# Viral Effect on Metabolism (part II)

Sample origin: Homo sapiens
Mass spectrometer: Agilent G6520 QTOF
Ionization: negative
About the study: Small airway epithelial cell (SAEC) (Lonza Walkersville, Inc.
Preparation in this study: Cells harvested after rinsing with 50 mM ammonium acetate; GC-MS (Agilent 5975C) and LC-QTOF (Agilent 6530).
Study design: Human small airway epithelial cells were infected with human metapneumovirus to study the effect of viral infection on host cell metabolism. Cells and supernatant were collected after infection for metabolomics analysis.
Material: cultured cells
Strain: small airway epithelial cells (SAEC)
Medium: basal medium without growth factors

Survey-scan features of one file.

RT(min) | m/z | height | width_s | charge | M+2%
15.58 | 322.045 | 1.1e3 | 11 | - | -
15.58 | 477.329 | 1.0e3 | 18 | - | -
15.61 | 154.994 | 3.4e3 | 9 | - | -
15.61 | 247.058 | 2.4e3 | 11 | - | -
15.61 | 117.017 | 2.1e3 | 10 | - | -
15.61 | 170.970 | 1.7e3 | 9 | - | -
15.61 | 136.984 | 1.3e3 | 10 | - | -
15.61 | 271.083 | 1.1e3 | 63 | - | -
15.63 | 190.018 | 3.3e3 | 12 | - | -
15.63 | 152.046 | 2.8e3 | 11 | - | -
15.65 | 211.999 | 2.1e3 | 10 | - | -
15.65 | 227.974 | 1.6e3 | 8 | - | -
15.65 | 536.068 | 1.4e3 | 10 | - | -
15.65 | 881.025 | 1.3e3 | 397 | - | -
15.66 | 68.051 | 2.7e3 | 11 | - | -
15.66 | 230.991 | 1.0e3 | 7 | - | -
15.66 | 146.033 | 1.0e3 | 11 | - | -
15.68 | 132.030 | 1.6e3 | 10 | - | -
15.68 | 255.013 | 1.0e3 | 7 | - | -
15.71 | 115.076 | 1.3e3 | 47 | - | -
15.73 | 378.097 | 1.4e3 | 16 | - | -
15.73 | 205.053 | 1.0e3 | 123 | - | -
15.75 | 174.059 | 1.4e3 | 60 | - | -
15.75 | 196.996 | 1.1e3 | 13 | - | -
15.76 | 650.037 | 2.9e3 | 10 | 1 | -
15.76 | 271.007 | 1.1e3 | 15 | - | -
15.78 | 687.993 | 1.5e3 | 9 | - | -
15.80 | 229.013 | 3.3e3 | 12 | 1 | -
15.80 | 253.216 | 1.3e3 | 136 | - | -
15.80 | 487.282 | 1.2e3 | 8 | - | -
15.81 | 563.067 | 1.9e3 | 11 | - | -
15.81 | 74.024 | 1.3e3 | 11 | - | -
15.81 | 463.283 | 1.3e3 | 20 | - | -
15.81 | 291.101 | 1.2e3 | 18 | - | -
15.81 | 303.031 | 1.0e3 | 4 | - | -
15.83 | 285.040 | 1.7e3 | 7 | - | -
15.83 | 784.146 | 1.6e3 | 13 | 1 | -
15.83 | 280.987 | 1.2e3 | 43 | - | -
15.83 | 156.966 | 1.1e3 | 8 | - | -
15.85 | 193.983 | 2.9e3 | 10 | - | -
15.85 | 247.053 | 2.9e3 | 24 | - | -
15.85 | 531.095 | 1.8e3 | 9 | - | -
15.85 | 267.045 | 1.3e3 | 11 | - | -
15.85 | 329.034 | 1.2e3 | 8 | - | -
15.86 | 264.040 | 3.4e3 | 12 | - | -
15.86 | 609.010 | 3.2e3 | 12 | 1 | -
15.86 | 263.037 | 1.8e3 | 54 | - | -
15.86 | 172.002 | 1.2e3 | 11 | - | -
15.86 | 344.985 | 1.2e3 | 8 | - | -
15.88 | 363.006 | 1.6e3 | 9 | - | -
15.88 | 323.028 | 1.5e3 | 12 | - | -
15.88 | 525.071 | 1.5e3 | 10 | - | -
15.88 | 241.011 | 1.4e3 | 11 | - | -
15.88 | 453.022 | 1.1e3 | 7 | - | -
15.90 | 535.035 | 3.1e3 | 11 | 1 | -
15.90 | 171.065 | 2.7e3 | 10 | - | -
15.90 | 138.977 | 2.5e3 | 11 | - | -
15.90 | 282.021 | 1.9e3 | 10 | - | -
15.90 | 522.040 | 1.9e3 | 11 | - | -
15.90 | 162.968 | 1.3e3 | 11 | - | -
15.90 | 78.960 | 1.2e3 | 16 | - | -
15.90 | 869.048 | 1.1e3 | 8 | - | -
15.90 | 198.999 | 1.0e3 | 5 | - | -
15.91 | 640.959 | 1.7e3 | 12 | - | -
15.91 | 384.984 | 1.3e3 | 13 | - | -
15.91 | 853.078 | 1.1e3 | 8 | - | -
15.93 | 134.917 | 2.2e3 | 9 | - | -
15.93 | 706.988 | 1.1e3 | 15 | - | -
15.95 | 101.024 | 1.7e3 | 22 | - | -
15.95 | 983.992 | 1.1e3 | 9 | - | -
15.95 | 325.020 | 1.0e3 | 13 | - | -
15.96 | 118.943 | 3.2e3 | 9 | - | -
15.98 | 288.949 | 1.3e3 | 8 | - | -
15.98 | 156.946 | 1.0e3 | 8 | - | -
16.00 | 143.108 | 2.0e3 | 284 | - | -
16.00 | 487.277 | 1.5e3 | 22 | 1 | -
16.00 | 272.088 | 1.1e3 | 42 | - | -
16.01 | 463.036 | 3.1e3 | 11 | 1 | 28
16.01 | 664.117 | 2.4e3 | 10 | 1 | -
16.01 | 174.956 | 1.8e3 | 42 | - | -
16.01 | 209.069 | 1.6e3 | 96 | - | -
16.01 | 176.984 | 1.1e3 | 7 | - | -
16.01 | 469.043 | 1.1e3 | 11 | - | -
16.01 | 583.352 | 1.0e3 | 8 | - | -
16.05 | 489.278 | 1.7e3 | 21 | - | -
16.05 | 450.310 | 1.5e3 | 50 | - | -
16.05 | 485.015 | 1.3e3 | 10 | - | -
16.05 | 475.297 | 1.1e3 | 28 | - | -
16.05 | 253.069 | 1.1e3 | 12 | - | -
16.05 | 271.012 | 1.1e3 | 19 | - | -
16.05 | 419.272 | 1.0e3 | 18 | - | -
16.08 | 184.001 | 1.8e3 | 10 | - | -
16.08 | 210.915 | 1.7e3 | 18 | - | -
16.10 | 232.921 | 2.1e3 | 13 | - | -
16.10 | 344.030 | 1.4e3 | 29 | - | -
16.10 | 205.983 | 1.2e3 | 6 | - | -
16.10 | 417.270 | 1.0e3 | 27 | - | -
16.11 | 337.234 | 1.1e3 | 61 | - | -
16.11 | 275.097 | 1.0e3 | 7 | - | -
16.13 | 215.036 | 1.0e3 | 32 | - | -
